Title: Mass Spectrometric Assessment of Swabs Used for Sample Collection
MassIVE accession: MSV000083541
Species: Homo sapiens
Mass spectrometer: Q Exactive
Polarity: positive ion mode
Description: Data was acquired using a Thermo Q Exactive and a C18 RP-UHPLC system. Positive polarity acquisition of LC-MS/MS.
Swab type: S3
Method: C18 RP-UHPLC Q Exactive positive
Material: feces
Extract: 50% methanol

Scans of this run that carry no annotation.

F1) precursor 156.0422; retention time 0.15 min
strong (>30%): 156.0423 131.9743 113.9638 72.9375
medium (5-30%): 140.0470 132.9584 130.0629 108.9586 90.9478 74.0967
weak (<5%): 115.9642 114.9647 95.0492 56.9654

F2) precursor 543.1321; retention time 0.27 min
strong (>30%): 543.1330
medium (5-30%): 485.3037 381.0799 200.9748 158.9642
weak (<5%): 486.3056 388.2441 290.1270 164.9311 62.9822

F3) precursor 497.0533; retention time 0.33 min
strong (>30%): 334.9966 316.9895 214.9637
medium (5-30%): 317.9909 274.9789 256.9701 244.9751 232.9741 226.9639 196.9525 172.9526 170.9971 154.9422
weak (<5%): 189.0073

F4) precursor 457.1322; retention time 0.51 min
strong (>30%): 425.4015 176.0871 138.8434 97.0277 82.0902 81.0341 70.0656

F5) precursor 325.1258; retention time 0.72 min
strong (>30%): 325.1269
medium (5-30%): 189.0441 171.0336 84.0812 75.0062 70.0654 66.9827

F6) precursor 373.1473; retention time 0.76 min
strong (>30%): 245.0342 207.0327 154.1348 146.0929 125.9085 117.1153 86.0968 70.0657

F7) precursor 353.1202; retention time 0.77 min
strong (>30%): 353.1217
medium (5-30%): 344.1118 185.0422 97.0279 94.8821 84.0445
weak (<5%): 53.0731

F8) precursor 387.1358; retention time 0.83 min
strong (>30%): 245.0336 227.0234
medium (5-30%): 328.9484 125.0959
weak (<5%): 285.3040 198.1268 148.8665 62.0876 61.9729 54.0115

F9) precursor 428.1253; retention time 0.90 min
strong (>30%): 428.1264
medium (5-30%): 202.9155 160.0191 77.9580 77.0381 74.9630 72.9377 71.0621

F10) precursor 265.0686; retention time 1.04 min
strong (>30%): 265.0687
medium (5-30%): 150.9838 136.1119 130.0499 105.0337
weak (<5%): 137.0606 98.9753 96.0446 70.0655 65.9090 53.0685

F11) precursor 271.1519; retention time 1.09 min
strong (>30%): 271.1521
medium (5-30%): 172.0605
weak (<5%): 267.7632 253.1028 212.0681 197.0800

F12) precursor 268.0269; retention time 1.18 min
strong (>30%): 245.0111
medium (5-30%): 263.0212 227.0004 209.0792
weak (<5%): 268.0274 246.0138 183.0103 166.9796 159.0110 91.1078 90.9477 72.9374

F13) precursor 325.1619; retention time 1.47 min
strong (>30%): 325.1633
weak (<5%): 307.1507 232.8944 206.8873 191.0299 133.9447 81.0340 70.0655

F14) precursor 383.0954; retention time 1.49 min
strong (>30%): 383.0920
medium (5-30%): 307.2820 221.0801
weak (<5%): 239.1139 220.0705 57.0699

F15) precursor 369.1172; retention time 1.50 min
strong (>30%): 369.1154 337.0899 255.0320 203.0314 167.8930
medium (5-30%): 106.0897 83.9321

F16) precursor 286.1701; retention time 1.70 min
strong (>30%): 286.1708 267.1563
medium (5-30%): 253.0868 244.9751 89.0600
weak (<5%): 268.1604 161.0598 134.0893 113.8752

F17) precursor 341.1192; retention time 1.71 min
strong (>30%): 341.1198
weak (<5%): 323.1479 301.1255 151.0347 103.0395

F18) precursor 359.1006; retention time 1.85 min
strong (>30%): 235.0492 217.0387
medium (5-30%): 359.1008 199.0279
weak (<5%): 233.0119 218.0429 181.0169 86.0968

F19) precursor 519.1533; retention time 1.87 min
strong (>30%): 235.0485 217.0388
medium (5-30%): 199.0280
weak (<5%): 515.6974 311.7240 71.0514

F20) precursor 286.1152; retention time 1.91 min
strong (>30%): 254.0896 253.0862 225.0914 161.0598
medium (5-30%): 286.1128 267.1552 226.0942 221.0601 193.0634 151.0387
weak (<5%): 238.0619 210.0676 165.0691 137.0590

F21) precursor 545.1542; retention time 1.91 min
strong (>30%): 235.0493 217.0388 199.0282
medium (5-30%): 545.1558
weak (<5%): 476.7358 332.4054 295.0558 217.0180 154.8127 50.0057

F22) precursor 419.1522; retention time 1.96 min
strong (>30%): 419.1520
medium (5-30%): 358.9368 357.1526 275.1079 275.0579 248.8453 215.0599 133.0738
weak (<5%): 153.0067 63.9332

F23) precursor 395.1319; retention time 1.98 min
strong (>30%): 395.1295 232.0712
medium (5-30%): 371.8658 294.3390 233.0793 228.7623 185.0421
weak (<5%): 284.8753 52.0524

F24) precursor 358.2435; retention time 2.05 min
strong (>30%): 175.0967 87.0442
medium (5-30%): 263.1495
weak (<5%): 217.0391 197.0799 185.0795 181.0494 162.8035 157.0863 131.0707 116.0714 89.0596 86.0967 70.0656

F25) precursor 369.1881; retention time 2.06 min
strong (>30%): 369.1896
weak (<5%): 351.1813 273.9501 181.0497 120.0280 105.0708 70.0656

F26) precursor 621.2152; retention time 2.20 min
strong (>30%): 621.2161 573.1969
medium (5-30%): 574.2017 381.7917 185.0814 140.0686
weak (<5%): 315.2255 184.9074 118.0072 63.0107

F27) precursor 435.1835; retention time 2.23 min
strong (>30%): 435.1838
medium (5-30%): 361.1474 291.0377 287.1105 273.0283
weak (<5%): 349.3923 277.2347 181.0490 175.0268 70.0653 70.0363 66.9646 64.0048

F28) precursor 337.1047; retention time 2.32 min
strong (>30%): 337.1060
weak (<5%): 319.1175 194.9877 192.1026 158.0456 126.0914 120.0804 107.0855 101.0599 99.0442 86.0967 70.0656

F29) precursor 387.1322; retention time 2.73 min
strong (>30%): 249.0648 231.0544
medium (5-30%): 387.1334 213.0436 181.0499
weak (<5%): 254.0692 250.0684 247.0262 232.0578 195.0328 171.0327 169.0494 167.0706 153.0549

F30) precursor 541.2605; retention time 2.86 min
strong (>30%): 523.2733 482.2703 453.1220 359.4308 219.1025 189.0910 181.0498 179.0710 137.0596 123.0439 84.0809 83.0492 79.0546 70.0655

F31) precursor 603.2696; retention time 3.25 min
strong (>30%): 415.1649 263.0806 245.0701
medium (5-30%): 441.1509 416.1694 227.0594
weak (<5%): 440.1459 246.0741 185.0423 181.0496 167.0706 86.0967 83.0493 81.0337

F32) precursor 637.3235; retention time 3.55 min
strong (>30%): 344.1737 343.1658
medium (5-30%): 637.3231 469.2582 345.1775 271.1441
weak (<5%): 512.2390 329.1497 285.1604 105.0700 95.0493 83.0495 81.0339 79.0544

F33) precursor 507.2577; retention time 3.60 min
strong (>30%): 507.2508
medium (5-30%): 489.2489 447.3544 149.0957 125.0962 123.0805 120.0804 107.0856 105.0701 95.0855 95.0492 93.0701 86.0967 81.0702

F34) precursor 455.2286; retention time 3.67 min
strong (>30%): 455.2263
weak (<5%): 293.1726 225.0742 163.0755 145.1017 135.0804 123.0806 111.0810 109.0651 107.0855 95.0857 93.0700 83.0857 81.0702

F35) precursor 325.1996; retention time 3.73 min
strong (>30%): 325.2001 307.2381 289.2276
medium (5-30%): 308.2424 306.2059 223.1455 209.1155 181.0496 177.1391
weak (<5%): 251.1624 137.0963 125.0964 95.0857 81.0702

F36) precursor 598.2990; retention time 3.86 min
strong (>30%): 184.0736
medium (5-30%): 472.2716 471.2689 347.1875 346.1848 345.1813 86.0966
weak (<5%): 348.1905 167.0899 166.0865 126.0914 125.0000 83.0857 60.0813

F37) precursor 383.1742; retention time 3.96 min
strong (>30%): 247.0856 229.0751
medium (5-30%): 248.0892 221.1062 203.0957 123.0418
weak (<5%): 265.0960 230.0776 211.1448 211.0627 210.0763 185.0848 99.0440 56.9653

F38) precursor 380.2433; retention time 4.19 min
strong (>30%): 362.2343 252.1602 149.0966 135.0808 126.0919 125.0962 123.0418 109.0652 107.0857 99.0441 95.0858 93.0702 85.0651 81.0701

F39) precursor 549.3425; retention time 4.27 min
strong (>30%): 300.1831 299.1754
medium (5-30%): 549.3469 425.2678 424.2601 301.1870
weak (<5%): 426.2714 285.1600 271.1435 241.1701 227.1545 126.0917 83.0851

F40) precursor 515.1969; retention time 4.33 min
strong (>30%): 295.0855 215.0232 197.0125
medium (5-30%): 399.1104 313.0952 296.0889 191.0592 189.0440 179.0019
weak (<5%): 261.1099 237.0434 209.0706 198.0165 56.9654

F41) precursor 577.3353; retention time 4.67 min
strong (>30%): 577.3359
medium (5-30%): 393.2293 157.1015 133.1014 125.0959 119.0856 107.0857 99.0445 95.0856 95.0494 93.0698 86.0965 81.0336 79.0546

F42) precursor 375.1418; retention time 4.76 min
strong (>30%): 375.1412
medium (5-30%): 357.2437 357.2047 187.1118 163.1120 159.1171 135.0807 133.1017 125.0962 121.1009 119.0856 109.0652 107.0860 95.0857

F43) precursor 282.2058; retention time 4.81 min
strong (>30%): 282.2050 264.1961
medium (5-30%): 163.1122 133.1013 123.0804 109.1015 107.0856 99.0806 95.0859 93.0701 81.0702 71.0858 69.0703 67.0547

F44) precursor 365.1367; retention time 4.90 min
strong (>30%): 365.1374
medium (5-30%): 347.1841 197.1536 174.1278 163.0760 133.1013 123.0420 113.0596 107.0857 105.0336 99.0441 95.0857 81.0702 67.0545

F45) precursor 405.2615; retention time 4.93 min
strong (>30%): 149.0594 147.0806 125.0961 121.1013 119.0857 109.1014 109.0650 107.0853 99.0442 95.0854 93.0703 81.0703 69.0703 55.0548

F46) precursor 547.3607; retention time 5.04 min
strong (>30%): 547.3676
medium (5-30%): 492.7145 139.0749 125.0965 109.0650 107.0858 95.0856 89.0598 83.0858 81.0703 71.0496
weak (<5%): 397.8881 104.0748 83.0489

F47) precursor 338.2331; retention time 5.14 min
strong (>30%): 338.2358 168.1385 167.1305
medium (5-30%): 320.2244 319.2241 170.1172 133.1013 121.1015 110.0599 109.1010 107.0859 95.0857 93.0700 81.0701

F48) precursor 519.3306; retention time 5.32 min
strong (>30%): 519.3375
medium (5-30%): 363.2160 127.1121 125.0967 119.0859 109.1016 109.0653 107.0858 97.1010 95.0857 93.0699 89.0601 83.0858 81.0703

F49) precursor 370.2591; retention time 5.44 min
strong (>30%): 370.2621 326.2694 172.1335 170.1182 95.0858
medium (5-30%): 352.2481 334.2372 308.2574 200.1647 182.1542 109.1014 97.1015 93.0701 81.0701

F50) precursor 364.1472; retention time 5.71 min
strong (>30%): 341.1312 323.1203 190.9536 172.9431 113.9640
medium (5-30%): 260.1399 231.9804 213.9693 213.9308 154.9322 136.9220 131.9747 115.9643 56.9654

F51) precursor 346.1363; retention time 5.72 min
strong (>30%): 341.1313 190.9537 172.9431
medium (5-30%): 323.1203 154.9324 136.9215 56.9654
weak (<5%): 342.1353 305.1111 261.1745 243.1630 213.9700 208.9642 195.9595

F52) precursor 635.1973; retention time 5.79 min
strong (>30%): 283.0266 265.0161 149.0601 105.0337
medium (5-30%): 387.0529 369.0430 343.0278 325.0165 239.0005 220.9904 212.9851 150.9845
weak (<5%): 150.0632 106.0370

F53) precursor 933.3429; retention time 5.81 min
strong (>30%): 619.2263 451.0377 371.0814 267.0544 197.0126 149.0600
medium (5-30%): 620.2290 469.0485 327.0541 285.0646 223.0283 215.0233 179.0011 105.0336

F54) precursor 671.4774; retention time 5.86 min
strong (>30%): 373.2270 355.2166
medium (5-30%): 671.4781 374.2302 356.2202 337.2067
weak (<5%): 391.2418 375.2316 372.1895 197.1901 133.0865 95.0854 89.0599 81.0704

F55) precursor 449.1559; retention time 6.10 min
strong (>30%): 426.1403 421.1345 403.1249
medium (5-30%): 444.1501 427.1429 408.1303 383.0983 381.0821 91.0543
weak (<5%): 189.0368 145.1014 109.1013 95.0856 81.0701

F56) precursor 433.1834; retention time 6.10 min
strong (>30%): 405.1627
medium (5-30%): 423.1731 406.1659 387.1518 153.0912
weak (<5%): 428.1784 369.1431 351.1306 109.1013 107.0858 95.0856 93.0699 81.0702 69.0703

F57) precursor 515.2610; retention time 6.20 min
strong (>30%): 515.2595
medium (5-30%): 463.1832 387.1540 163.0757 133.0861 109.1013 107.0857 95.0855 89.0600 71.0858
weak (<5%): 72.0235 69.0702 67.0545 61.8878

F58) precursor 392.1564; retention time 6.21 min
strong (>30%): 387.1519
medium (5-30%): 388.1548 369.1406 351.1292
weak (<5%): 378.1489 278.0134 149.0238 119.0860 95.0857 91.9311

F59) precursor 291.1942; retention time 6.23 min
strong (>30%): 291.1940 165.0913 107.0856
medium (5-30%): 245.1903 179.1070 171.1016 151.1120 135.0806 109.1013 93.0700 81.0701 79.0545 71.0859 67.0546

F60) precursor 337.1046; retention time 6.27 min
strong (>30%): 337.1049
weak (<5%): 95.0857

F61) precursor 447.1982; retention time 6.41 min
strong (>30%): 419.1781 401.1673
medium (5-30%): 437.1892 420.1818
weak (<5%): 442.1928 402.1674 383.1572 365.1457 277.0054 153.0912 109.1014 107.0857 95.0856 69.0701

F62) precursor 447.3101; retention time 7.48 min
strong (>30%): 275.2746 163.1484 149.1327 135.1171 121.1010 109.1014 107.0857 95.0855 85.1015 81.0701 71.0860 69.0702 57.0704
medium (5-30%): 97.1014

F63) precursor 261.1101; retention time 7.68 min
strong (>30%): 261.1098
medium (5-30%): 215.1797
weak (<5%): 135.1176 107.0856 53.9397

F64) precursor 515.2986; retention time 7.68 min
strong (>30%): 515.2923
medium (5-30%): 473.7158 101.0598 89.0597 81.0703 71.0860 57.0704
weak (<5%): 61.0241 57.0262 56.0228

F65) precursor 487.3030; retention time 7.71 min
strong (>30%): 487.3002
weak (<5%): 443.3127 375.1090 235.2992 225.9403 154.0203 149.0602 132.1629 109.1015 107.0856 105.0704 85.1009 81.0699 58.9162

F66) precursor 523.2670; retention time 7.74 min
strong (>30%): 523.2670
medium (5-30%): 263.9433 255.2340 201.1258 196.9499 149.0603 95.0855 89.0599 82.0273 81.0700 71.0858 67.0965 59.0496 57.0704

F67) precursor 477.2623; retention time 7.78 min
strong (>30%): 364.1759 363.1730 308.1127 307.1096 252.0505 251.0470
medium (5-30%): 477.2651 420.2383 365.1785 309.1161 253.0528 57.0704
weak (<5%): 204.8541 89.0599

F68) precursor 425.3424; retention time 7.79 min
strong (>30%): 425.3450 379.3368 285.1851 239.1799 225.1643 213.1638 199.1486 197.1331 185.1331 183.1172 85.1014 71.0859 69.0703 57.0705

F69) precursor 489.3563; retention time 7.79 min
strong (>30%): 489.3624 471.3453
medium (5-30%): 472.3489
weak (<5%): 467.9896 423.8959 397.6559 311.7921 170.9906

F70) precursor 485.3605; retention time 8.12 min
strong (>30%): 485.3604
weak (<5%): 444.3181 443.3145

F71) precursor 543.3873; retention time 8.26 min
strong (>30%): 543.3893
weak (<5%): 242.9839 121.1004 88.8660 68.0665 59.0497

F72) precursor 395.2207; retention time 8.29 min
strong (>30%): 349.1886 331.1779 313.1670 203.0213 189.0058 177.0058 174.9902 173.0109 145.0161 116.9721
medium (5-30%): 199.0266 187.0264 158.9946 116.9844

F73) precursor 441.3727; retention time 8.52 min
strong (>30%): 441.3792 287.2373 109.1012 95.0856
medium (5-30%): 423.3633 203.1798 135.1168 133.1014 123.1168 121.1013 119.0859 107.0857 81.0700 69.0702

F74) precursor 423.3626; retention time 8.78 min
strong (>30%): 423.3656
medium (5-30%): 285.2223 180.9902 149.1330 137.1331 123.1174 121.1017 109.1013 107.0857 95.0854 69.0705
weak (<5%): 161.1334 135.1172 81.0704

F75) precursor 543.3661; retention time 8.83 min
strong (>30%): 543.3661 149.0600
medium (5-30%): 150.0636 85.1016
weak (<5%): 466.7149 85.0916 76.9668 59.0497 57.0704

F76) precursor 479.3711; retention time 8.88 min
strong (>30%): 479.3738
medium (5-30%): 211.0939 129.0910
weak (<5%): 439.1239 389.1116 369.3903 268.7203 237.2802
